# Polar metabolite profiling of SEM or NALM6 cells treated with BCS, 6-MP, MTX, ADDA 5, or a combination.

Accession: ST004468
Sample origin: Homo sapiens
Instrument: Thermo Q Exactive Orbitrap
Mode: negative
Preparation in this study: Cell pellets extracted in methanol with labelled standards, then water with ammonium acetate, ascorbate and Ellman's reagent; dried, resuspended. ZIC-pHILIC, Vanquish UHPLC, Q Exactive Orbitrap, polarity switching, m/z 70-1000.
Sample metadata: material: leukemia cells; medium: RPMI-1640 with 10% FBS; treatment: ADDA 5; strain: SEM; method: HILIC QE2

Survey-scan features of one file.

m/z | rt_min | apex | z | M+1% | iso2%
172.063 | 14.03 | 2.5e5 | - | - | -
364.027 | 14.03 | 2.2e5 | - | - | -
418.030 | 14.05 | 4.6e5 | 1 | 12 | -
663.117 | 14.05 | 3.2e5 | 1 | 30 | 7
240.052 | 14.06 | 2.4e6 | 1 | 10 | -
110.026 | 14.06 | 8.6e5 | 1 | 6 | -
159.529 | 14.06 | 3.1e5 | - | - | -
440.011 | 14.06 | 2.5e5 | - | - | -
165.021 | 14.08 | 2.2e5 | - | - | -
335.062 | 14.11 | 9.1e5 | 1 | 15 | 3
273.062 | 14.11 | 6.6e5 | 1 | 13 | -
213.041 | 14.11 | 2.0e5 | - | - | -
217.036 | 14.16 | 2.0e5 | - | - | -
275.041 | 14.18 | 2.9e5 | 1 | 12 | -
336.058 | 14.54 | 2.3e5 | 1 | 12 | -
129.021 | 14.57 | 7.9e5 | - | - | -
347.026 | 14.59 | 1.5e6 | 1 | 12 | -
173.106 | 14.80 | 2.9e6 | 1 | 6 | -
131.084 | 14.80 | 1.3e6 | 1 | 6 | -
183.114 | 14.80 | 1.1e6 | - | - | -
138.095 | 14.80 | 3.8e5 | - | - | -
195.087 | 14.80 | 3.1e5 | - | - | -
178.061 | 14.82 | 2.9e5 | - | - | -
229.977 | 14.87 | 3.3e5 | - | - | -
128.037 | 14.92 | 4.4e5 | - | - | -
116.930 | 14.95 | 9.6e5 | - | - | -
185.988 | 14.97 | 2.9e5 | - | - | -
519.050 | 15.00 | 3.6e5 | 1 | 21 | 8
194.907 | 15.08 | 5.4e5 | - | - | -
254.982 | 15.10 | 3.8e5 | - | - | -
214.000 | 15.51 | 1.2e6 | - | - | -
170.011 | 15.51 | 6.4e5 | 1 | 8 | -
94.981 | 15.54 | 2.2e6 | - | - | -
254.982 | 15.59 | 2.0e5 | 1 | 7 | 7
390.032 | 15.75 | 2.6e5 | 1 | 15 | -
378.989 | 15.87 | 9.3e5 | 1 | 16 | 2
145.016 | 15.87 | 4.6e5 | - | - | -
432.943 | 15.90 | 2.4e5 | - | - | -
366.971 | 15.92 | 2.6e5 | 1 | 14 | -
426.955 | 15.92 | 1.9e5 | 1 | 16 | -
412.955 | 15.94 | 1.3e6 | 1 | 15 | 2
322.981 | 15.94 | 2.3e5 | 1 | 18 | -
129.021 | 15.95 | 5.5e5 | - | - | -
168.985 | 15.95 | 2.1e5 | - | - | -
145.016 | 16.03 | 4.6e5 | - | - | -
129.021 | 16.21 | 5.6e5 | - | - | -
335.008 | 16.21 | 2.6e5 | - | - | -
141.003 | 16.23 | 2.5e5 | 1 | 7 | -
145.016 | 16.31 | 4.9e5 | - | - | -
363.978 | 16.65 | 1.0e6 | 1 | 14 | 4
118.944 | 16.73 | 2.8e5 | - | - | -
94.981 | 16.96 | 2.1e6 | - | - | -
118.944 | 16.99 | 2.8e5 | - | - | -
129.021 | 17.22 | 4.9e5 | - | - | -
145.016 | 17.30 | 4.8e5 | - | - | -
425.972 | 17.32 | 2.1e5 | 1 | 15 | -
129.021 | 17.35 | 4.7e5 | - | - | -
129.021 | 17.50 | 4.7e5 | - | - | -
118.944 | 17.50 | 2.8e5 | - | - | -
94.981 | 17.71 | 2.0e6 | - | - | -
172.959 | 17.76 | 3.0e5 | - | - | -
94.993 | 17.97 | 2.0e5 | - | - | -
118.944 | 18.07 | 2.7e5 | - | - | -
127.005 | 18.46 | 2.3e5 | - | - | -
94.981 | 18.50 | 2.2e6 | - | - | -
365.993 | 18.50 | 2.6e5 | - | - | -
162.953 | 18.53 | 4.7e5 | - | - | -
99.009 | 18.53 | 2.4e5 | - | - | -
732.094 | 18.55 | 2.4e5 | - | - | -
91.638 | 18.63 | 3.1e5 | - | - | -
122.974 | 18.63 | 2.7e5 | - | - | -
226.019 | 18.63 | 2.7e5 | - | - | -
248.895 | 18.65 | 4.8e5 | - | - | -
286.891 | 18.67 | 1.4e6 | - | - | -
190.956 | 18.67 | 7.0e5 | - | - | -
162.967 | 18.67 | 6.6e5 | - | - | -
845.728 | 18.67 | 2.0e5 | - | - | -
140.980 | 18.70 | 2.7e6 | - | - | -
96.988 | 18.70 | 2.0e6 | - | - | -
206.951 | 18.70 | 1.9e6 | - | - | -
80.012 | 18.70 | 1.6e6 | - | - | -
256.927 | 18.70 | 7.1e5 | - | - | -
123.972 | 18.70 | 5.8e5 | - | - | -
163.016 | 18.70 | 4.7e5 | - | - | -
845.229 | 18.70 | 4.4e5 | - | - | -
873.382 | 18.70 | 4.2e5 | - | - | -
354.860 | 18.70 | 3.8e5 | - | - | -
229.023 | 18.70 | 3.8e5 | - | - | -
931.195 | 18.70 | 2.6e5 | - | - | -
79.865 | 18.70 | 2.5e5 | - | - | -
246.943 | 18.70 | 2.4e5 | - | - | -
123.005 | 18.70 | 2.2e5 | - | - | -
335.056 | 18.70 | 2.0e5 | - | - | -
145.985 | 18.72 | 3.6e6 | 1 | 5 | -
758.758 | 18.72 | 1.6e6 | - | - | -
164.965 | 18.72 | 1.4e6 | - | - | -
246.898 | 18.72 | 1.3e6 | - | - | -
189.944 | 18.72 | 1.0e6 | - | - | -
184.969 | 18.72 | 9.0e5 | - | - | -
162.954 | 18.72 | 8.1e5 | - | - | -
296.919 | 18.72 | 6.3e5 | - | - | -
826.733 | 18.72 | 5.3e5 | - | - | -
860.051 | 18.72 | 5.3e5 | - | - | -
792.245 | 18.72 | 3.8e5 | - | - | -
162.970 | 18.72 | 3.7e5 | - | - | -
228.948 | 18.72 | 3.5e5 | - | - | -
560.818 | 18.72 | 3.4e5 | - | - | -
225.969 | 18.72 | 3.0e5 | - | - | -
315.402 | 18.72 | 2.9e5 | - | - | -
383.889 | 18.72 | 2.8e5 | - | - | -
82.973 | 18.72 | 2.7e5 | - | - | -
481.888 | 18.72 | 2.5e5 | - | - | -
188.931 | 18.72 | 2.4e5 | - | - | -
163.995 | 18.72 | 2.4e5 | - | - | -
165.974 | 18.72 | 2.0e5 | - | - | -
368.384 | 18.74 | 2.0e6 | 1 | 11 | -
392.855 | 18.74 | 8.2e5 | - | - | -
288.888 | 18.74 | 4.2e5 | - | - | -
468.856 | 18.74 | 3.2e5 | - | - | -
312.914 | 18.75 | 2.1e6 | - | - | -
897.708 | 18.75 | 1.5e6 | - | - | -
269.958 | 18.75 | 1.4e6 | - | - | -
877.712 | 18.75 | 1.3e6 | - | - | -
144.977 | 18.75 | 1.1e6 | - | - | -
970.687 | 18.75 | 1.0e6 | - | - | -
802.741 | 18.75 | 7.3e5 | - | - | -
719.265 | 18.75 | 6.5e5 | 2 | 114 | -
220.919 | 18.75 | 5.0e5 | - | - | -
580.313 | 18.75 | 4.9e5 | 2 | 58 | -
182.924 | 18.75 | 4.1e5 | - | - | -
898.210 | 18.75 | 4.0e5 | - | - | -
420.865 | 18.75 | 3.5e5 | - | - | -
454.352 | 18.75 | 3.3e5 | - | - | -
103.414 | 18.75 | 2.8e5 | - | - | -
243.979 | 18.75 | 2.2e5 | - | - | -
167.962 | 18.75 | 2.1e5 | - | - | -
760.758 | 18.75 | 2.0e5 | - | - | -
314.900 | 18.77 | 3.0e6 | 1 | 5 | -
579.812 | 18.77 | 2.9e6 | 1 | 10 | -
348.388 | 18.77 | 2.3e6 | 1 | 8 | -
613.301 | 18.77 | 6.3e5 | - | - | -
458.827 | 18.77 | 4.5e5 | - | - | -
738.760 | 18.77 | 3.5e6 | - | - | -
96.988 | 18.77 | 2.1e6 | - | - | -
844.727 | 18.77 | 2.0e6 | 1 | 19 | -
401.370 | 18.77 | 1.8e6 | 1 | 6 | -
180.927 | 18.77 | 1.2e6 | - | - | -
739.261 | 18.77 | 7.9e5 | - | - | -
295.405 | 18.77 | 7.2e5 | - | - | -
772.249 | 18.77 | 6.4e5 | 2 | 70 | -
362.892 | 18.77 | 6.0e5 | - | - | -
754.087 | 18.77 | 5.6e5 | - | - | -
91.639 | 18.77 | 5.4e5 | - | - | -
732.094 | 18.77 | 5.1e5 | - | - | -
792.746 | 18.77 | 5.0e5 | - | - | -
878.214 | 18.77 | 4.1e5 | - | - | -
654.792 | 18.77 | 3.9e5 | - | - | -
335.398 | 18.77 | 2.4e5 | - | - | -
803.072 | 18.77 | 2.0e5 | - | - | -
696.774 | 18.79 | 3.3e5 | - | - | -
652.791 | 18.80 | 2.4e6 | - | - | -
526.829 | 18.80 | 1.4e6 | - | - | -
82.975 | 18.80 | 1.3e6 | - | - | -
864.723 | 18.80 | 1.2e6 | - | - | -
368.885 | 18.80 | 1.2e6 | - | - | -
352.863 | 18.80 | 1.1e6 | - | - | -
931.696 | 18.80 | 7.9e5 | 1 | 52 | -
633.297 | 18.80 | 7.9e5 | 2 | 67 | -
560.317 | 18.80 | 7.6e5 | - | - | -
547.828 | 18.80 | 7.4e5 | - | - | -
686.280 | 18.80 | 6.6e5 | 2 | 66 | -
825.230 | 18.80 | 6.2e5 | - | - | -
190.944 | 18.80 | 5.4e5 | - | - | -
548.829 | 18.80 | 4.6e5 | - | - | -
272.922 | 18.80 | 4.6e5 | - | - | -
759.763 | 18.80 | 3.0e5 | - | - | -
484.851 | 18.80 | 2.9e5 | - | - | -
334.733 | 18.80 | 2.1e5 | - | - | -
400.655 | 18.80 | 2.1e5 | - | - | -
771.747 | 18.82 | 2.9e6 | - | - | -
791.743 | 18.82 | 2.6e6 | - | - | -
453.850 | 18.82 | 2.1e6 | - | - | -
163.965 | 18.82 | 1.6e6 | - | - | -
950.691 | 18.82 | 7.5e5 | - | - | -
739.762 | 18.82 | 6.5e5 | - | - | -
228.942 | 18.82 | 5.7e5 | - | - | -
683.443 | 18.82 | 5.5e5 | - | - | -
402.884 | 18.82 | 4.9e5 | - | - | -
162.906 | 18.82 | 4.8e5 | - | - | -
294.886 | 18.82 | 4.4e5 | - | - | -
400.890 | 18.82 | 4.0e5 | - | - | -
449.861 | 18.82 | 3.6e5 | - | - | -
489.854 | 18.82 | 2.7e5 | - | - | -
564.793 | 18.82 | 2.0e5 | - | - | -
908.711 | 18.84 | 1.2e6 | - | - | -
825.732 | 18.84 | 1.2e6 | - | - | -
162.954 | 18.84 | 8.5e5 | - | - | -
228.920 | 18.84 | 7.4e5 | - | - | -
666.282 | 18.84 | 7.2e5 | - | - | -
983.677 | 18.84 | 6.0e5 | - | - | -
789.408 | 18.84 | 5.5e5 | - | - | -
334.875 | 18.84 | 4.9e5 | - | - | -
334.913 | 18.84 | 3.5e5 | - | - | -
228.917 | 18.84 | 3.0e5 | - | - | -
268.909 | 18.84 | 2.7e5 | - | - | -
268.936 | 18.84 | 2.1e5 | - | - | -
527.330 | 18.84 | 2.0e5 | - | - | -
135.058 | 18.84 | 2.0e5 | - | - | -
653.797 | 18.86 | 3.2e5 | - | - | -
408.884 | 18.86 | 2.0e5 | - | - | -
270.942 | 18.87 | 3.1e6 | - | - | -
310.935 | 18.87 | 3.0e6 | 1 | 4 | -
376.907 | 18.87 | 2.4e6 | - | - | -
416.900 | 18.87 | 2.1e6 | - | - | -
277.925 | 18.87 | 1.6e6 | - | - | -
482.872 | 18.87 | 1.5e6 | - | - | -
480.853 | 18.87 | 1.1e6 | - | - | -
309.951 | 18.87 | 1.1e6 | 1 | 8 | -
203.987 | 18.87 | 1.1e6 | - | - | -
171.962 | 18.87 | 9.0e5 | - | - | -
343.897 | 18.87 | 8.7e5 | - | - | -
237.933 | 18.87 | 7.4e5 | - | - | -
522.863 | 18.87 | 7.4e5 | - | - | -
164.979 | 18.87 | 6.6e5 | - | - | -
838.061 | 18.87 | 5.7e5 | - | - | -
244.963 | 18.87 | 5.5e5 | - | - | -
124.973 | 18.87 | 5.2e5 | - | - | -
767.418 | 18.87 | 4.9e5 | - | - | -
588.836 | 18.87 | 4.1e5 | - | - | -
692.785 | 18.87 | 3.8e5 | - | - | -
211.954 | 18.87 | 3.3e5 | - | - | -
394.853 | 18.87 | 3.3e5 | - | - | -
163.018 | 18.87 | 3.1e5 | - | - | -
895.372 | 18.87 | 3.0e5 | - | - | -
498.819 | 18.87 | 2.7e5 | - | - | -
188.931 | 18.87 | 2.7e5 | - | - | -
865.729 | 18.87 | 2.3e5 | - | - | -
182.990 | 18.87 | 2.2e5 | - | - | -
229.027 | 18.87 | 2.2e5 | - | - | -
99.006 | 18.87 | 2.2e5 | - | - | -
334.880 | 18.89 | 2.1e5 | - | - | -
375.923 | 18.89 | 2.8e5 | - | - | -
156.956 | 18.89 | 2.6e5 | - | - | -
294.918 | 18.92 | 3.3e5 | - | - | -
228.948 | 18.92 | 3.1e5 | - | - | -
898.710 | 18.92 | 2.9e5 | - | - | -
122.974 | 18.92 | 2.7e5 | - | - | -
134.975 | 18.92 | 2.2e5 | - | - | -
951.193 | 18.92 | 2.1e5 | - | - | -
162.968 | 18.94 | 8.4e5 | - | - | -
162.954 | 18.96 | 6.7e5 | - | - | -
185.977 | 18.96 | 4.2e5 | - | - | -
966.015 | 19.01 | 2.2e5 | - | - | -
162.955 | 19.04 | 5.9e5 | - | - | -
693.765 | 19.23 | 2.1e5 | - | - | -
673.770 | 19.25 | 2.2e5 | - | - | -
840.705 | 19.26 | 3.5e5 | - | - | -
375.869 | 19.26 | 3.0e5 | 1 | 10 | -
620.786 | 19.26 | 2.4e5 | 1 | 16 | -
640.782 | 19.26 | 2.4e5 | - | - | -
726.751 | 19.26 | 2.2e5 | - | - | -
746.746 | 19.26 | 2.1e5 | - | - | -
946.670 | 19.26 | 2.0e5 | - | - | -
408.855 | 19.28 | 4.2e5 | 1 | 13 | -
355.873 | 19.28 | 4.0e5 | 1 | 9 | -
734.738 | 19.28 | 2.6e5 | - | - | -
628.773 | 19.30 | 3.8e5 | 1 | 15 | 7
562.800 | 19.30 | 2.4e5 | 1 | 7 | -
416.842 | 19.31 | 1.5e6 | 1 | 6 | 5
456.835 | 19.31 | 7.4e5 | - | - | -
522.806 | 19.31 | 4.6e5 | 1 | 7 | 7
856.678 | 19.31 | 2.3e5 | - | - | -
310.878 | 19.33 | 2.1e6 | 1 | 3 | 6
350.871 | 19.33 | 1.5e6 | 1 | 4 | 6
284.898 | 19.33 | 2.3e5 | - | - | -
244.906 | 19.33 | 3.4e6 | 1 | 2 | 6
644.747 | 19.33 | 2.4e5 | 1 | 19 | 14
363.860 | 19.33 | 2.0e5 | 1 | 19 | -
750.713 | 19.33 | 2.0e5 | - | - | -
472.809 | 19.35 | 4.6e5 | - | - | -
538.780 | 19.35 | 3.0e5 | 1 | 9 | 16
178.935 | 19.36 | 2.5e6 | 1 | 1 | 7
366.845 | 19.36 | 8.7e5 | 1 | 3 | 13
432.816 | 19.36 | 8.3e5 | 1 | 9 | 13
660.720 | 19.36 | 2.1e5 | 1 | 20 | 15
554.756 | 19.38 | 2.5e5 | 1 | 8 | 20
326.852 | 19.40 | 1.4e6 | 1 | 4 | 13
488.783 | 19.40 | 3.7e5 | 1 | 5 | 21
448.790 | 19.41 | 6.3e5 | 1 | 9 | 19
570.729 | 19.43 | 2.4e5 | 1 | 6 | 26
161.959 | 19.43 | 2.4e5 | - | - | -
382.819 | 19.45 | 7.4e5 | 1 | 4 | 21
504.757 | 19.45 | 2.9e5 | - | - | -
138.943 | 19.46 | 3.6e6 | 1 | 1 | 8
260.880 | 19.46 | 2.3e6 | 1 | 2 | 14
182.932 | 19.46 | 9.2e5 | - | - | -
464.764 | 19.48 | 5.0e5 | 1 | 7 | 27
342.826 | 19.48 | 1.2e6 | 1 | 4 | -
586.703 | 19.48 | 2.2e5 | 1 | 7 | 34
194.909 | 19.51 | 5.7e5 | - | - | -
344.824 | 19.53 | 2.2e5 | - | - | -
276.854 | 19.53 | 1.7e6 | - | - | -
278.852 | 19.53 | 3.6e5 | - | - | -
95.986 | 19.59 | 1.5e6 | - | - | -
139.977 | 19.59 | 1.1e6 | - | - | -
198.906 | 19.59 | 1.1e6 | - | - | -
294.826 | 19.61 | 2.3e5 | - | - | -
72.970 | 19.61 | 1.7e6 | - | - | -
618.653 | 19.61 | 1.9e5 | - | - | -
154.917 | 19.64 | 1.3e6 | - | - | -
238.860 | 19.64 | 9.0e5 | 1 | 3 | 8
292.828 | 19.64 | 8.8e5 | - | - | -
374.774 | 19.66 | 5.4e5 | 1 | 4 | -
99.009 | 19.66 | 2.2e5 | - | - | -
430.740 | 19.84 | 2.3e5 | - | - | -
